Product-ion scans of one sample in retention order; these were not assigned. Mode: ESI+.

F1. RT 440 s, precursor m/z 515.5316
102.069 89
133.086 63
161.007 67
174.005 68
199.122 81
201.163 71
221.134 67
227.226 64
243.134 67
284.273 67
303.226 75
337.202 65
430.725 93
513.351 100

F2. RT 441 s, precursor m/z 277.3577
105.062 50
107.089 100
139.111 42
147.113 70
147.889 80
149.016 67
177.007 82
189.046 80
215.072 65
219.209 56
258.169 73
275.107 79
275.187 99

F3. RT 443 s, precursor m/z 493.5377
234.153 5
239.189 5
265.254 4
287.215 5
307.278 5
368.705 5
398.362 4
406.324 4
413.322 100
413.475 4
414.325 21
415.332 7
434.102 4
491.331 6

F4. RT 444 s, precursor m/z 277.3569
134.061 100
151.064 59
166.090 80
217.196 66
231.137 76
245.156 68
273.155 63

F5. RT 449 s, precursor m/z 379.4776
170.168 72
210.968 100
221.996 77
249.046 62
250.084 74
277.211 82
289.252 72
293.206 75
294.979 77
339.175 67
351.133 62
356.241 66
359.297 80
377.235 70

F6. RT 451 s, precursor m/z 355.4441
123.116 31
134.922 30
158.989 29
163.158 38
179.139 35
231.142 31
265.249 70
275.187 32
303.297 29
321.385 30
338.352 29
339.284 30
340.297 30
353.267 100

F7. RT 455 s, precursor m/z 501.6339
97.973 83
102.072 88
161.127 82
169.095 98
236.159 80
271.061 100
299.147 82
342.762 85
376.773 82
411.730 83
496.467 88
499.172 93
499.371 87
499.957 87

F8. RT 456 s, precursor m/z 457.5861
161.129 36
197.134 33
227.140 33
237.221 30
250.882 31
280.125 30
283.231 30
283.259 100
325.209 30
325.254 30
327.169 46
406.213 30
455.326 58
455.352 30

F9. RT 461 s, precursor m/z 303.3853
180.934 17
189.165 82
221.087 48
256.908 85
280.231 10
284.293 100
286.141 48
301.133 55

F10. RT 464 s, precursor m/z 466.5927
114.094 43
209.134 38
210.105 39
215.037 38
223.124 41
279.152 39
313.220 40
363.303 37
392.076 38
424.127 37
433.662 55
437.229 36
444.150 37
464.303 100

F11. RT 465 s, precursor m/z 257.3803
95.085 57
103.085 67
117.093 48
123.113 41
124.122 100
131.106 47
149.136 50
153.157 55
185.150 56
187.169 43
195.172 54
202.993 67
237.212 47
255.244 50

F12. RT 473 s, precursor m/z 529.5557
129.078 44
133.087 100
141.932 53
142.937 48
155.098 69
210.104 48
228.175 58
243.162 51
246.128 57
267.117 45
279.168 80
311.291 46
328.208 46
526.280 47

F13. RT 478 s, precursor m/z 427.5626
135.078 70
135.115 69
155.086 67
176.108 60
178.899 70
209.183 71
262.996 61
273.131 67
278.733 71
343.224 67
347.262 59
385.242 70
406.227 61
425.285 100

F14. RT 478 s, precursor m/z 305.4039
97.105 89
135.076 78
163.829 27
241.112 100
259.234 82
303.144 93
303.175 69
303.231 62
303.276 67

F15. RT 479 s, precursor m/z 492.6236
117.093 69
125.061 80
155.098 66
158.086 70
176.102 79
303.255 73
323.288 66
440.997 69
453.334 74
475.341 74
483.331 73
485.670 83
490.348 100
491.078 69

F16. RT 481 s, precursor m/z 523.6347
157.097 40
175.134 49
213.792 61
228.195 55
265.266 65
350.286 52
354.312 54
389.101 38
489.285 41
492.256 38
505.329 42
514.419 42
521.224 41
521.344 100

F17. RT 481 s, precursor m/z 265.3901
95.083 67
96.092 100
151.144 86
194.196 80
221.148 69
237.136 82
246.037 18
247.246 94
263.128 92

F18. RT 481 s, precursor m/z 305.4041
74.995 33
78.992 100
118.965 82
123.889 51
150.130 82
202.075 82
205.081 78
277.047 100
303.133 60
303.168 91
303.230 80

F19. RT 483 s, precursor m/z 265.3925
135.112 53
137.132 16
139.111 37
141.125 100
153.124 20
163.142 48
195.085 37
245.749 74
246.986 41
247.242 55
248.239 37
251.778 12
263.121 31
263.237 58

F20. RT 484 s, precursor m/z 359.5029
81.107 9
109.106 9
109.993 9
123.116 9
129.055 9
202.188 9
267.265 77
267.298 10
268.267 16
285.277 21
286.277 14
287.271 9
341.302 100
342.305 20

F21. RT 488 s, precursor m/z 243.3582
90.951 6
102.061 9
103.073 6
118.865 8
129.153 10
163.155 6
177.163 10
195.171 19
197.086 9
202.959 7
215.198 100
216.026 11
216.201 34
233.209 15

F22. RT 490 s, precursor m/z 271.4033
76.034 55
89.056 30
100.957 51
103.077 100
109.100 36
117.097 55
131.109 49
135.116 34
139.111 58
201.183 54

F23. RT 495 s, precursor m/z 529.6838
113.059 65
161.083 88
268.139 71
284.268 68
299.166 68
313.112 65
345.258 83
350.838 65
427.933 68
429.148 69
515.589 92
517.412 66
527.334 71
527.387 100

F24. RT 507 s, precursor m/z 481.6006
157.047 100
201.089 74
217.107 80
225.137 74
243.193 100
257.807 88
272.247 80
283.273 92
305.292 82
399.338 80
424.315 82
465.356 82
479.311 84
479.414 100

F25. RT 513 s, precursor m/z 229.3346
89.111 10
108.076 69
131.105 77
156.074 56
161.030 15
185.109 66
186.106 57
195.116 100
197.100 59
199.125 67
209.186 61
211.203 80
227.152 59
227.191 72

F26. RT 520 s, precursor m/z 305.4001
195.140 95
209.113 85
220.863 65
254.180 100
261.735 42
288.899 60
297.025 90
303.107 95
303.223 80

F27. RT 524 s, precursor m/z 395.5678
109.099 41
111.040 39
115.058 44
123.116 42
125.136 38
131.086 41
145.100 61
146.941 50
177.054 38
205.213 42
275.266 40
338.959 40
393.207 100
393.300 86

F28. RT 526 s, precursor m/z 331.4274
113.124 35
134.085 50
148.960 45
161.798 46
222.892 49
243.230 66
289.154 100
292.708 44
293.239 54
329.125 40

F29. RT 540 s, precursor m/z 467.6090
135.000 25
140.042 28
152.836 24
153.911 25
200.072 39
244.900 25
265.159 26
371.725 26
378.280 28
418.109 25
441.873 24
465.330 100
465.366 56
465.827 46

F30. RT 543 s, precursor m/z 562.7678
175.137 15
205.011 17
227.193 24
270.972 14
279.182 17
298.943 17
315.009 16
406.317 14
447.285 14
487.312 15
532.849 16
560.385 100
560.722 19
560.894 46

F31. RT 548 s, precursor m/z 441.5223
226.953 51
246.928 51
256.318 48
282.022 51
288.823 64
293.072 60
301.259 51
302.958 51
314.994 48
331.998 55
399.173 60
402.268 64
439.333 100
439.379 51

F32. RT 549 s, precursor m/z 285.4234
99.949 13
146.125 13
163.145 13
173.071 13
181.198 14
194.130 12
195.205 14
215.048 12
237.217 15
257.172 15
257.244 100
258.247 34
268.266 12
283.193 18

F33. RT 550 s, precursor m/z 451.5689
107.092 51
118.999 19
275.996 29
277.121 20
315.003 100
347.927 36
369.232 44
381.288 39
403.282 41
435.422 35
449.225 42
449.354 35

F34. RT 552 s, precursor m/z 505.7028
74.969 20
117.112 23
125.154 21
141.189 20
177.176 20
194.181 21
255.311 71
287.195 22
313.366 100
314.365 43
315.069 26
329.378 22
502.443 26
503.492 24

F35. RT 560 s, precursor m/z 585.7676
135.049 57
140.098 58
199.240 46
227.030 43
263.328 52
271.070 80
278.806 48
308.333 46
381.090 44
564.220 47
582.611 43
582.651 100
583.144 54
583.605 46

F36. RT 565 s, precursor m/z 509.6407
130.050 49
135.071 44
143.006 43
159.043 80
271.108 41
362.795 37
376.161 37
380.051 41
421.430 40
423.795 36
463.934 39
472.686 42
507.442 37
507.568 100

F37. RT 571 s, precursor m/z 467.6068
109.976 74
187.032 85
271.972 70
315.007 83
349.369 91
349.409 81
354.011 81
359.026 79
369.160 70
389.272 79
451.288 96
464.775 100
465.180 81
465.526 77

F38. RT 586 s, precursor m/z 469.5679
129.985 50
188.993 45
265.022 47
265.957 100
267.974 51
329.166 55
330.970 57
368.779 62
381.143 57
383.937 47
403.167 51
438.263 65
467.301 70
467.357 54

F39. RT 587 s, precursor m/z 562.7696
135.005 58
255.937 60
298.270 67
298.356 54
320.997 51
362.926 57
391.191 61
404.246 56
519.254 60
530.400 71
530.886 100
549.443 69
559.371 57
561.265 56

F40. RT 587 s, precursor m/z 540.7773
129.908 23
129.993 24
195.793 21
250.252 69
251.253 21
265.978 25
270.973 88
271.983 25
297.237 21
504.473 52
515.272 21
522.489 100
523.504 23
538.293 23

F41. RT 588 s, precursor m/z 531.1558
142.940 36
159.143 29
175.998 26
226.952 29
259.085 33
335.343 32
406.948 26
438.918 32
506.999 26
528.386 32
529.250 35
529.331 40
529.367 100
529.407 34

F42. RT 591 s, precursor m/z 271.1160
117.961 20
135.002 100
189.993 7
190.032 6
190.161 10
190.935 6
195.090 22
197.108 16
211.095 22
226.150 23
229.225 33
237.882 24
269.199 23
271.113 42

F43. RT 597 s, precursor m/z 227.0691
121.087 42
124.980 13
128.051 44
131.083 43
158.100 42
158.962 100
167.140 41
170.099 44
183.090 44
184.099 42
185.102 46
186.110 40
196.119 36
202.023 36

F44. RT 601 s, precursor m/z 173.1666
98.237 21
136.747 100

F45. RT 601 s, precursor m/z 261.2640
125.330 63
135.367 26
154.542 13
259.075 100

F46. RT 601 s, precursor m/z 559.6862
176.062 51
202.997 97
270.865 47
270.977 66
298.268 78
323.144 71
348.048 34
406.957 58
426.362 80
474.292 76
492.001 100
557.210 58
557.436 49

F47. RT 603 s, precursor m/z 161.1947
89.996 100
102.092 54
113.104 75
117.958 67
131.061 75
146.078 89

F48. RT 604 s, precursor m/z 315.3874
246.107 28
273.060 87
293.022 98
313.233 100
313.371 75

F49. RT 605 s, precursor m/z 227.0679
98.959 37
106.058 37
115.961 26
140.995 32
145.950 100
157.102 34
158.958 27
182.027 28
182.079 33
185.106 23
186.997 29
197.103 44
198.104 29
204.035 49

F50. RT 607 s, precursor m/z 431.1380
143.998 8
158.962 11
184.020 8
216.920 7
226.950 100
259.075 10
261.129 7
265.958 9
270.975 7
281.111 7
397.743 12
406.180 7
428.725 8
429.316 10

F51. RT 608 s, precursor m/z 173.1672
108.917 94
130.105 100
130.125 85
160.112 85

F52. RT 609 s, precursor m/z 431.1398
158.964 15
180.012 3
226.949 100
227.954 4
228.254 4
248.903 2
273.113 5
429.328 10

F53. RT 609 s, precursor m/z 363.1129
158.934 34
158.963 62
226.949 100
296.079 16
360.363 26
361.100 34
361.138 26
361.369 27

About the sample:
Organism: Homo sapiens
Mass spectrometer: maXis
Study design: Skin swabs from many body sites of two healthy volunteers were analysed by LC-MS/MS to map the molecular composition of the skin surface in 3D. Beauty products used by the subjects and blanks are also included.
Sample: extract: ethanol-water (1:1); method: electrospray ionization (positive), C18 reverse phase, maXis Impact; material: skin swab; clinical group: healthy
Study: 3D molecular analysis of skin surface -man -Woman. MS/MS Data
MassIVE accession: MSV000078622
